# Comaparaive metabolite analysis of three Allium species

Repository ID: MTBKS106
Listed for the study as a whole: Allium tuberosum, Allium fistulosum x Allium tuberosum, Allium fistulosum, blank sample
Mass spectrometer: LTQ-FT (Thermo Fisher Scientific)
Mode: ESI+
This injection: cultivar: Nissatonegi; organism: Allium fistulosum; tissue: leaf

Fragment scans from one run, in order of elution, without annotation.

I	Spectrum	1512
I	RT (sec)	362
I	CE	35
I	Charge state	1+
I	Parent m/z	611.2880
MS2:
195.202 [114], 196.130 [51], 236.250 [67], 237.200 [39]
365.347 [55], 366.267 [109], 367.239 [58], 368.259 [52]
369.229 [80], 397.264 [393], 398.245 [854], 399.293 [199]
436.219 [77], 437.207 [116], 448.335 [485], 449.287 [999]
450.276 [230], 578.307 [250], 579.274 [107], 593.239 [45]
$$$$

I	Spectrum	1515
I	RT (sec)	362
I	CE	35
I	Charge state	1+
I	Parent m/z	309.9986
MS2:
176.979 [64], 202.024 [85], 204.080 [180], 208.222 [56]
209.082 [61], 210.158 [39], 211.124 [36], 239.881 [33]
244.090 [322], 245.087 [74], 246.089 [530], 247.105 [80]
267.935 [564], 281.984 [999]
$$$$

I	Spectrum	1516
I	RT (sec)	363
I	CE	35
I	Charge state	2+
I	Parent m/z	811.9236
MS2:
666.230 [95], 667.004 [42], 680.326 [427], 681.071 [161]
722.800 [126], 723.613 [49], 728.092 [39], 736.436 [158]
737.074 [999], 737.941 [56], 788.336 [150], 789.039 [98]
793.615 [87], 794.612 [34], 802.240 [77], 1065.534 [33]
1066.463 [75], 1164.647 [85], 1165.591 [146], 1166.651 [77]
1221.788 [34], 1222.620 [69]
$$$$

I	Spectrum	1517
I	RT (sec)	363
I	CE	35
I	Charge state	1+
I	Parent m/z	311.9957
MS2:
176.947 [51], 203.904 [177], 205.950 [83], 208.993 [31]
210.124 [43], 211.142 [62], 245.970 [500], 247.012 [107]
248.063 [281], 249.175 [34], 270.048 [464], 283.931 [999]
$$$$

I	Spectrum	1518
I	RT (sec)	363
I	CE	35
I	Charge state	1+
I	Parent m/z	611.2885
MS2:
195.188 [113], 196.089 [50], 236.135 [44], 365.262 [53]
366.215 [84], 367.273 [39], 368.168 [51], 369.247 [88]
397.228 [412], 398.219 [822], 399.165 [203], 435.044 [35]
436.227 [61], 437.158 [140], 448.148 [359], 449.197 [999]
450.234 [180], 578.251 [290], 579.339 [92], 592.237 [32]
593.312 [37]
$$$$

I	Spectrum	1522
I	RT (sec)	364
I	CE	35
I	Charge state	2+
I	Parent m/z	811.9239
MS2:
308.204 [41], 666.287 [134], 667.084 [62], 680.285 [598]
681.119 [190], 722.467 [36], 723.101 [128], 727.762 [32]
728.447 [42], 736.843 [999], 737.552 [502], 788.596 [238]
794.064 [100], 802.249 [92], 995.401 [47], 1065.471 [50]
1066.522 [77], 1164.564 [94], 1165.562 [211], 1166.576 [53]
1221.760 [36], 1222.666 [85]
$$$$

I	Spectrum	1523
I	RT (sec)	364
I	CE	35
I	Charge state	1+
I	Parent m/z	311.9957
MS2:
177.019 [58], 178.967 [34], 204.005 [182], 205.038 [32]
206.023 [96], 208.117 [33], 209.115 [33], 210.039 [60]
211.113 [76], 245.215 [73], 246.100 [543], 247.038 [198]
248.080 [331], 249.125 [45], 269.124 [64], 269.941 [541]
283.006 [151], 284.081 [999]
$$$$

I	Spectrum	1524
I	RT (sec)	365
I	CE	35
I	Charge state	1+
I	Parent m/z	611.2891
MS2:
195.087 [139], 196.126 [51], 236.223 [48], 365.233 [76]
366.266 [107], 367.291 [40], 368.230 [53], 369.260 [85]
397.248 [401], 398.286 [939], 399.270 [220], 435.192 [32]
436.170 [65], 437.213 [158], 438.241 [36], 448.190 [471]
449.215 [999], 450.198 [251], 578.216 [310], 579.300 [123]
593.375 [39]
$$$$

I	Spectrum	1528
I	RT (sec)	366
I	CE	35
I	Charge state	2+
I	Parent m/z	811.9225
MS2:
666.303 [117], 667.088 [35], 680.280 [369], 681.036 [153]
722.865 [104], 723.613 [50], 736.963 [999], 737.970 [85]
788.372 [130], 789.061 [84], 793.686 [86], 802.187 [85]
1065.542 [33], 1066.522 [63], 1164.579 [65], 1165.531 [163]
1166.556 [48], 1222.541 [63]
$$$$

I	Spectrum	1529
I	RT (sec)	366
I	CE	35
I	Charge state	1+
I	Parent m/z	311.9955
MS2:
177.015 [60], 178.941 [33], 204.010 [185], 206.058 [81]
210.132 [52], 211.162 [68], 246.068 [552], 247.043 [140]
248.033 [342], 249.102 [33], 269.872 [530], 283.085 [81]
284.052 [999]
$$$$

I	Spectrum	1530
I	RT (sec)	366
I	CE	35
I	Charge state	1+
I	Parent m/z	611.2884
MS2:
174.172 [32], 195.110 [144], 196.184 [41], 236.197 [49]
237.150 [34], 365.276 [47], 366.304 [105], 367.208 [32]
368.228 [51], 369.226 [88], 397.259 [358], 398.301 [958]
399.270 [128], 436.223 [60], 437.183 [123], 448.242 [423]
449.232 [999], 450.197 [175], 578.293 [267], 579.284 [87]
592.321 [33], 593.263 [41]
$$$$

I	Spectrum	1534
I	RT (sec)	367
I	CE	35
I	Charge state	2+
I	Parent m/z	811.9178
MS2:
666.384 [90], 667.194 [42], 680.238 [347], 681.076 [175]
722.782 [84], 723.550 [51], 728.192 [42], 736.942 [999]
737.901 [64], 788.330 [117], 789.069 [91], 793.678 [100]
794.546 [32], 802.188 [65], 995.538 [30], 1065.635 [34]
1066.504 [53], 1164.565 [69], 1165.530 [146], 1166.566 [48]
1222.593 [61]
$$$$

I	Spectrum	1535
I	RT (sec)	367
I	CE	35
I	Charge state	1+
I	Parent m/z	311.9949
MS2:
177.167 [45], 203.938 [179], 206.064 [102], 209.201 [45]
210.080 [63], 211.110 [64], 245.199 [81], 246.089 [560]
247.077 [196], 248.088 [335], 249.114 [43], 269.112 [77]
269.959 [500], 283.074 [241], 284.043 [999]
$$$$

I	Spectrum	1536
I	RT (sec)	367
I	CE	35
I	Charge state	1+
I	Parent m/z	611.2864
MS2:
195.079 [152], 196.101 [65], 236.179 [57], 237.280 [35]
365.240 [48], 366.237 [118], 368.193 [65], 369.184 [77]
397.229 [409], 398.230 [952], 399.267 [216], 436.263 [73]
437.179 [125], 448.207 [425], 449.185 [999], 450.199 [197]
578.296 [245], 579.358 [89], 592.293 [31], 593.223 [47]
$$$$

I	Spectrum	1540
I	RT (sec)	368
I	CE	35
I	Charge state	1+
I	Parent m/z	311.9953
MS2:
177.014 [60], 178.989 [40], 203.944 [193], 205.027 [30]
206.027 [91], 209.097 [49], 210.107 [74], 211.095 [67]
242.062 [31], 245.182 [82], 246.076 [563], 247.058 [188]
248.056 [323], 249.068 [39], 268.942 [64], 269.953 [525]
282.968 [221], 283.994 [999]
$$$$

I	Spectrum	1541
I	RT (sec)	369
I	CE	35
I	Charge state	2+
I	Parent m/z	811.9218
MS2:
665.938 [48], 666.550 [96], 680.242 [503], 681.061 [209]
722.853 [120], 723.694 [44], 728.658 [32], 736.755 [999]
737.572 [416], 788.359 [175], 789.072 [98], 794.007 [94]
802.209 [78], 995.586 [46], 1065.502 [47], 1066.525 [67]
1067.617 [35], 1164.706 [125], 1165.617 [173], 1166.574 [57]
1221.493 [35], 1222.533 [89]
$$$$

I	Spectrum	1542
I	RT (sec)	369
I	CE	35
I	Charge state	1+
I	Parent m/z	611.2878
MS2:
195.069 [113], 196.110 [64], 236.133 [58], 237.136 [37]
365.161 [57], 366.197 [128], 368.173 [62], 369.182 [96]
397.235 [409], 398.216 [878], 399.225 [212], 435.348 [44]
436.199 [69], 437.159 [133], 438.161 [33], 448.193 [431]
449.230 [999], 450.302 [275], 578.299 [262], 579.315 [97]
593.337 [36]
$$$$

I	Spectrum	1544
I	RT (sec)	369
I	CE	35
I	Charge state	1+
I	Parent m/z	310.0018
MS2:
175.007 [37], 177.003 [57], 202.054 [98], 203.958 [196]
208.125 [50], 209.166 [77], 211.173 [36], 240.009 [32]
244.059 [278], 245.088 [67], 246.044 [584], 247.076 [78]
267.908 [494], 282.001 [999]
$$$$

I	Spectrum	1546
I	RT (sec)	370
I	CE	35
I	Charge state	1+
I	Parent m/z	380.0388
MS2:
311.924 [999]
$$$$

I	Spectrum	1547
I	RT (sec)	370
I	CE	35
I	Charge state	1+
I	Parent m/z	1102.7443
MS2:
339.198 [85], 357.253 [40], 391.271 [53], 485.240 [73]
486.367 [178], 487.320 [71], 504.212 [31], 505.276 [45]
607.582 [41], 608.435 [52], 632.268 [45], 633.098 [41]
647.432 [160], 648.277 [299], 665.365 [526], 666.384 [999]
892.326 [103], 971.553 [32], 989.394 [87], 1044.441 [273]
1074.584 [44], 1084.579 [333]
$$$$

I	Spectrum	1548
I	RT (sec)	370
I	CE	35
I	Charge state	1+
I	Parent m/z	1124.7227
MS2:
767.628 [55], 892.134 [38], 967.662 [37], 995.266 [65]
996.891 [32], 1013.417 [44], 1039.649 [56], 1052.503 [83]
1065.637 [61], 1066.690 [999], 1067.547 [165], 1106.724 [193]
$$$$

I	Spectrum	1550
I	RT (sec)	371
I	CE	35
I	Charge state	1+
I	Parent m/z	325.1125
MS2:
127.169 [92], 145.065 [117], 162.932 [184], 217.118 [35]
223.011 [44], 247.083 [50], 253.085 [112], 258.887 [181]
268.205 [78], 269.180 [33], 271.018 [335], 288.295 [307]
288.968 [999], 307.130 [93]
$$$$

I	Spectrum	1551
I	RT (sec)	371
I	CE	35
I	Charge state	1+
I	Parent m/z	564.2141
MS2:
163.086 [49], 255.012 [999], 416.099 [33], 416.807 [340]
$$$$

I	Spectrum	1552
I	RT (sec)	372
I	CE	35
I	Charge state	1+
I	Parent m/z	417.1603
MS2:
127.096 [51], 162.977 [83], 209.195 [35], 217.097 [65]
254.953 [999], 271.133 [48], 324.845 [222], 327.217 [192]
341.029 [58], 346.207 [39], 384.113 [47], 399.274 [220]
$$$$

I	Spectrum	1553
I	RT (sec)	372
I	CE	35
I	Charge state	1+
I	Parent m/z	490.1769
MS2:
148.087 [999], 471.529 [32]
$$$$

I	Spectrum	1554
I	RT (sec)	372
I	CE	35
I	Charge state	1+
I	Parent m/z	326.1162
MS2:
145.164 [60], 162.990 [63], 164.025 [33], 235.854 [424]
254.117 [131], 259.284 [76], 259.938 [103], 268.105 [114]
269.102 [409], 270.015 [73], 272.043 [286], 281.998 [221]
289.859 [999], 307.892 [67], 316.718 [182]
$$$$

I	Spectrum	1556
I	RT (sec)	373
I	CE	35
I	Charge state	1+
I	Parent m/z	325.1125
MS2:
127.103 [77], 145.077 [93], 162.909 [159], 217.018 [38]
223.036 [41], 247.122 [45], 253.046 [117], 258.719 [180]
268.266 [69], 271.070 [299], 288.232 [201], 288.926 [999]
307.078 [86]
$$$$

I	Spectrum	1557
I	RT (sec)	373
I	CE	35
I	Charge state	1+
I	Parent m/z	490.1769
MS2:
148.064 [999], 471.963 [59]
$$$$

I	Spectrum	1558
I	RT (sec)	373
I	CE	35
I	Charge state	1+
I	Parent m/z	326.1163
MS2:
127.056 [62], 128.111 [41], 146.066 [47], 163.110 [44]
164.114 [75], 224.006 [46], 235.879 [416], 248.023 [45]
253.990 [109], 259.271 [38], 260.053 [34], 268.212 [115]
269.176 [514], 270.315 [153], 272.075 [251], 282.058 [152]
289.158 [120], 289.957 [999], 308.035 [115], 316.935 [107]
$$$$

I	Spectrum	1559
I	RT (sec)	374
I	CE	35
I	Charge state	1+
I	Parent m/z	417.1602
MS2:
144.920 [232], 153.044 [99], 162.983 [71], 223.039 [109]
247.250 [71], 255.073 [999], 259.003 [205], 271.127 [164]
272.212 [376], 325.053 [402], 326.933 [490], 329.003 [173]
348.723 [126], 358.101 [172], 369.040 [97], 375.870 [102]
380.243 [162], 382.210 [106], 390.112 [185], 399.306 [196]
400.460 [387], 401.267 [61]
$$$$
